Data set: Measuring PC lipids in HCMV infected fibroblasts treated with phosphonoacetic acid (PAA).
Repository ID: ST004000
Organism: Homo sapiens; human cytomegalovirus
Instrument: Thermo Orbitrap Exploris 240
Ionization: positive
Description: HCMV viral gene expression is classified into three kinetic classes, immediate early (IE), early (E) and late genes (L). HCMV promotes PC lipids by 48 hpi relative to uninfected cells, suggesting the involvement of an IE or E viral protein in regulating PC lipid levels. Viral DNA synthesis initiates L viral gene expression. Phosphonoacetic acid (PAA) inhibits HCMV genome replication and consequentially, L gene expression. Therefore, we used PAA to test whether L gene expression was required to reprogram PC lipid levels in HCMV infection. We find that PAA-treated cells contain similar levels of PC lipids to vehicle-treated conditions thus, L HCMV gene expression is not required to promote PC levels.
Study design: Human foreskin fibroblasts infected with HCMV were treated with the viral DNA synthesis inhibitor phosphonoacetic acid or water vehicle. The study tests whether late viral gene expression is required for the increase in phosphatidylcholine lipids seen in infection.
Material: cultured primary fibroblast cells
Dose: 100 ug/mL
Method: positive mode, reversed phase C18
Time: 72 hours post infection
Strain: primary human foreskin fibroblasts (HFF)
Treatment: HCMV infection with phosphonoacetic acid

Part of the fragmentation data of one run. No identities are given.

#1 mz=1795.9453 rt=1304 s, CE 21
199.7309, 66
211.8713, 69
249.5570, 84
265.3116, 77
810.4035, 100
889.1464, 73
1255.2538, 92
1583.0798, 79

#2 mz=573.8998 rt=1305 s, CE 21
66.9187, 65
72.8898, 62
100.1270, 66
102.1276, 68
118.1073, 69
131.0138, 67
178.9041, 67
198.1913, 59
202.0887, 100
403.6739, 84

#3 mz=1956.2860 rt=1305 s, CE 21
151.1429, 71
154.8349, 71
190.8732, 87
262.0458, 86
280.9236, 73
285.6036, 70
558.7881, 85
962.1469, 75
1629.9733, 100
1935.3011, 92

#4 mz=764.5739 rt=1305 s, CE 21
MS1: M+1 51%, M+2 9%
102.1276, 100
764.5738, 34

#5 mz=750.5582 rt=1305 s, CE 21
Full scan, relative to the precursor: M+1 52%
88.1120, 100
750.5581, 61

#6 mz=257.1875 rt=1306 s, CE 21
78.1045, 1
130.9819, 1
194.0093, 1
195.0124, 2
196.0059, 2
252.1957, 1
257.1875, 100

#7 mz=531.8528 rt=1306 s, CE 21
64.0262, 41
65.8819, 37
84.0844, 36
142.1228, 100
220.9830, 38
259.9773, 41

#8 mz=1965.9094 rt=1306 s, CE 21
413.6320, 88
501.1328, 89
544.2952, 86
1810.3650, 100

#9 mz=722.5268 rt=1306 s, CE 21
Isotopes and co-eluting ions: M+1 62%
228.8728, 3
377.9906, 3
495.2659, 9
551.3270, 23
607.3909, 31
663.4541, 39
664.4573, 3
722.5266, 100

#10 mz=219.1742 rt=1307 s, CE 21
103.9118, 3
127.9682, 3
135.1254, 3
219.1743, 100

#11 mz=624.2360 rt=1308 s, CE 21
88.1121, 100
116.0730, 7
123.1613, 8
221.0843, 9
260.8409, 9
288.3605, 8
295.1035, 10
312.2656, 9
565.5674, 22
621.5819, 8
624.2396, 24

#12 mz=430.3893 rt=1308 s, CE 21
60.0808, 27
64.9775, 16
73.0994, 8
77.9340, 7
78.0577, 7
83.0138, 8
135.1537, 9
158.9639, 100
176.2103, 8
311.2940, 11
371.4471, 8
430.3887, 18

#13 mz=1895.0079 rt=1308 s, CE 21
306.0863, 86
353.4718, 82
357.4334, 86
483.4072, 92
1507.8459, 100
1511.5419, 91

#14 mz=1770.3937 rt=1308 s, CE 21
176.8690, 99
184.5645, 93
274.6452, 88
285.8211, 99
446.2088, 100

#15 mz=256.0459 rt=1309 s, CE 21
125.1074, 13
194.0092, 64
256.0459, 100

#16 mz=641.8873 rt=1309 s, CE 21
79.9642, 91
109.9827, 89
122.0657, 88
165.0880, 97
214.9127, 91
269.2215, 100
402.0866, 94
509.1410, 99

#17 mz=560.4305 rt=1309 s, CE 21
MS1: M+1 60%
64.9445, 80
95.9300, 83
318.8983, 83
392.3049, 100
468.0609, 85

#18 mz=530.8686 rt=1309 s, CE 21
65.0055, 51
66.9437, 52
70.9964, 51
72.9983, 55
106.0717, 52
160.9415, 67
186.8624, 58
217.7600, 72
369.2988, 100
382.0896, 61

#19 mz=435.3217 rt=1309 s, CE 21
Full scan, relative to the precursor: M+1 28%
59.0890, 36
92.0488, 35
274.7200, 38
302.7539, 41
315.8160, 36
321.6998, 41
403.7589, 44
435.3230, 100

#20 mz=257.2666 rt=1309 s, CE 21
54.0762, 1
88.1122, 1
91.8605, 1
194.0092, 1
195.0121, 3
257.2667, 100

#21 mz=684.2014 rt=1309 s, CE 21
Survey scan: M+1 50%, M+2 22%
73.0467, 5
86.9077, 5
91.0575, 8
149.0449, 6
221.0844, 11
281.0518, 4
285.0098, 5
299.0612, 8
334.6821, 4
341.0176, 12
355.0703, 22
359.0290, 17
429.0875, 38
612.9934, 5
684.2038, 100

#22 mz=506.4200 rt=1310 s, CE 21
79.9655, 45
116.1071, 100
197.8956, 41
420.8207, 41

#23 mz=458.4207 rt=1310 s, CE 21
133.0858, 100
162.8680, 81
165.8777, 72
202.9404, 80
313.0784, 80
326.2255, 100
425.8222, 89
433.9700, 83

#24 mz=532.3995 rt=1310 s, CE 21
76.9257, 28
102.9729, 25
116.0686, 27
142.1225, 100
157.9452, 27
228.8864, 26
252.9556, 27
378.4172, 23
444.3159, 25
513.3973, 26
520.8498, 30

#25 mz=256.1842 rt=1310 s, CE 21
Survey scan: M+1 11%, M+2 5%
125.1073, 1
157.0793, 1
194.0091, 3
256.1839, 100

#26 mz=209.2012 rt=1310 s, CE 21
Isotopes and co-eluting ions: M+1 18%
149.0233, 3
209.2009, 100

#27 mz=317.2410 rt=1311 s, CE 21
57.0051, 10
88.9753, 13
102.1277, 100
110.0669, 12
120.1354, 10
166.9282, 13
262.2264, 16

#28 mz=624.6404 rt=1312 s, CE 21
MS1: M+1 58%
69.0722, 6
80.9480, 9
88.1120, 100
136.9728, 8
158.9638, 12
172.8000, 6
187.8686, 7
221.0854, 9
224.1469, 7
239.0950, 7
240.7306, 8
252.8980, 7
295.1035, 14
327.8808, 6
332.8919, 7
565.5646, 12
569.3209, 7
624.6377, 52

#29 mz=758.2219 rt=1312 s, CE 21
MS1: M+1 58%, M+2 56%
94.0913, 3
149.0449, 8
221.0845, 6
225.0430, 3
239.0951, 3
281.0518, 12
294.9944, 3
299.0621, 25
341.0186, 12
355.0699, 10
359.0288, 13
415.0356, 13
429.0879, 7
503.1075, 9
544.9203, 3
693.6876, 3
755.2534, 4
758.2217, 100

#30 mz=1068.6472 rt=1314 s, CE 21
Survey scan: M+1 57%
133.0859, 13
225.1272, 7
240.7499, 6
242.2174, 7
449.9534, 6
598.2308, 6
676.2317, 6
751.0485, 6
819.4348, 6
837.6489, 6
917.3235, 7
1068.6453, 100

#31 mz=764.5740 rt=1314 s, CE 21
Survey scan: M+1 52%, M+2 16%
102.1276, 100
764.5734, 35

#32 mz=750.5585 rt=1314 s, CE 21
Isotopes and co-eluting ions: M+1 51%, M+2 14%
88.1120, 100
750.5582, 65

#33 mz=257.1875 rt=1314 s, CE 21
101.9035, 1
195.0129, 2
217.1892, 1
257.1874, 100

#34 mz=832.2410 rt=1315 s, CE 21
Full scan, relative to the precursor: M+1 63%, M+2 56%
120.9712, 6
125.9524, 6
128.1413, 5
166.8684, 6
200.9964, 6
221.0842, 12
237.7548, 7
281.0508, 8
299.0621, 27
355.0703, 51
449.0817, 6
832.2391, 100

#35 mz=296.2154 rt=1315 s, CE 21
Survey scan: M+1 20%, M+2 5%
90.9767, 5
125.1073, 22
207.1856, 45
296.2155, 100

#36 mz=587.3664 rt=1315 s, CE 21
133.0864, 11
177.1124, 15
196.8249, 7
315.8500, 8
519.0298, 8
560.0741, 8
562.2787, 8
587.3661, 100

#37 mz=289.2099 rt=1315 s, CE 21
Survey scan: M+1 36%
71.0564, 24
81.9462, 23
88.1121, 100
90.9769, 25
98.8680, 24
197.2050, 25
220.9349, 40
258.9306, 27

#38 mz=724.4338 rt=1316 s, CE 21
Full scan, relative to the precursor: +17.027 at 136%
89.0599, 18
91.9630, 12
133.0859, 18
184.8242, 12
197.2484, 12
531.1119, 13
724.4332, 100

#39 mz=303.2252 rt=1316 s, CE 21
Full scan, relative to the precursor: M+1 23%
64.0246, 16
72.1024, 15
102.1278, 100
109.8661, 16
152.8640, 18
301.3088, 19

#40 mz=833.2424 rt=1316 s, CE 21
172.1694, 46
221.0847, 39
261.1561, 33
355.0702, 100
356.0720, 38
356.8419, 33
357.0681, 70
515.2470, 32
515.4413, 31
637.5803, 33
747.4926, 42

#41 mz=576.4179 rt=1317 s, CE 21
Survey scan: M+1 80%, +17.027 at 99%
88.1121, 77
102.1277, 100
145.8270, 32
222.9469, 26
230.8978, 28
576.4169, 38

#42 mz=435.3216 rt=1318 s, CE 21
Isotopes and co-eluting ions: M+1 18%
78.8878, 79
106.0016, 78
109.0761, 90
181.1587, 100
225.8962, 92

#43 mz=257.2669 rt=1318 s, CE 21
195.0127, 3
196.0051, 2
257.2668, 100

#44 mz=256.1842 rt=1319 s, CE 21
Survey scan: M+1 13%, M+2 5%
125.1073, 1
194.0092, 4
256.1839, 100

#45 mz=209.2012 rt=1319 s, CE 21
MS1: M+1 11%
149.0233, 2
209.2011, 100

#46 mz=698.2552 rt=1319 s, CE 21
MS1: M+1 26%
89.0598, 67
101.8805, 23
105.0699, 33
133.0860, 56
149.0452, 29
151.0016, 22
209.2435, 24
221.0853, 30
225.0424, 25
295.1031, 41
332.6875, 22
369.1223, 32
605.1589, 24
653.9227, 24
698.2517, 100

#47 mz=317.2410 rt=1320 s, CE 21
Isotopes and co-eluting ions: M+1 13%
99.1348, 30
102.1277, 100
209.2595, 29
312.1947, 27

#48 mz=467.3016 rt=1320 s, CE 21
133.0862, 27
166.1409, 4
177.1118, 14
182.8028, 5
221.1384, 7
235.0018, 5
318.7927, 40
363.7894, 8
408.7873, 100
426.7983, 43
458.7876, 19
459.2904, 6
467.3012, 56

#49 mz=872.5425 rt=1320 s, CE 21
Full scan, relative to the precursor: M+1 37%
116.1393, 7
133.0860, 33
142.8959, 6
209.2013, 21
210.2052, 8
226.9528, 6
248.9530, 6
754.6849, 6
855.5204, 7
872.5432, 100

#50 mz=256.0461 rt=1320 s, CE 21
120.0030, 7
194.0093, 68
256.0460, 100

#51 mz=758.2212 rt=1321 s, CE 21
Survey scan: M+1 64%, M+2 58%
113.9584, 4
146.9595, 3
149.0451, 12
221.0846, 6
239.0953, 8
281.0514, 15
299.0618, 30
307.9914, 4
312.3275, 3
341.0181, 9
355.0700, 13
359.0288, 11
415.0374, 12
429.0889, 10
475.0011, 3
503.1073, 11
561.5222, 4
758.2213, 100

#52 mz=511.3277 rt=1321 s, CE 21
124.0807, 5
133.0859, 29
155.0995, 6
158.9646, 6
177.1123, 18
178.9886, 4
199.1254, 8
221.1384, 7
265.1647, 5
374.8853, 4
389.3565, 4
441.4466, 5
502.8135, 23
503.3145, 15
511.3275, 100

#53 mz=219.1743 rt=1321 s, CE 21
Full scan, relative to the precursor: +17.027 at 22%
60.9646, 3
82.9451, 5
109.9847, 3
158.9279, 3
177.0914, 4
219.1742, 100

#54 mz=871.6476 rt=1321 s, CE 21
98.9138, 16
102.0641, 17
209.2010, 100
326.8312, 16
427.0620, 15
434.7509, 15
709.7094, 16
862.5065, 17

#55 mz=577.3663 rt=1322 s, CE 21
133.0857, 24
177.1124, 16
199.1245, 6
221.1382, 10
286.8822, 6
289.0358, 5
568.8516, 7
577.3670, 100

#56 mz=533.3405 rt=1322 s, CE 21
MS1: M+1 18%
116.8411, 4
133.0860, 28
177.1125, 14
221.1383, 11
228.1862, 5
261.0076, 5
328.8500, 6
355.8058, 4
377.1376, 4
462.8644, 4
524.8271, 13
525.3298, 11
533.3405, 100

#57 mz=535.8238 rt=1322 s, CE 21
89.0598, 52
102.1280, 41
109.9257, 36
133.0859, 55
154.0189, 38
162.0626, 38
172.1189, 40
288.3083, 39
299.0616, 59
330.8452, 95
361.6573, 45
530.2488, 39
535.8243, 100

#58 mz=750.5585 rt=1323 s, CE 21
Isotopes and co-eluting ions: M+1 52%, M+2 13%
88.1120, 100
750.5585, 53

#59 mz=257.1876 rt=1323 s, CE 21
53.9272, 1
195.0126, 2
196.0049, 2
203.1623, 1
209.8455, 1
257.1876, 100

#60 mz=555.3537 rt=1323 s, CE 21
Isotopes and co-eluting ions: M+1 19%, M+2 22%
133.0856, 36
177.1123, 12
199.1248, 6
221.1386, 12
331.7691, 4
446.2731, 4
545.1042, 4
546.8406, 18
547.3434, 7
547.8233, 4
555.3538, 100
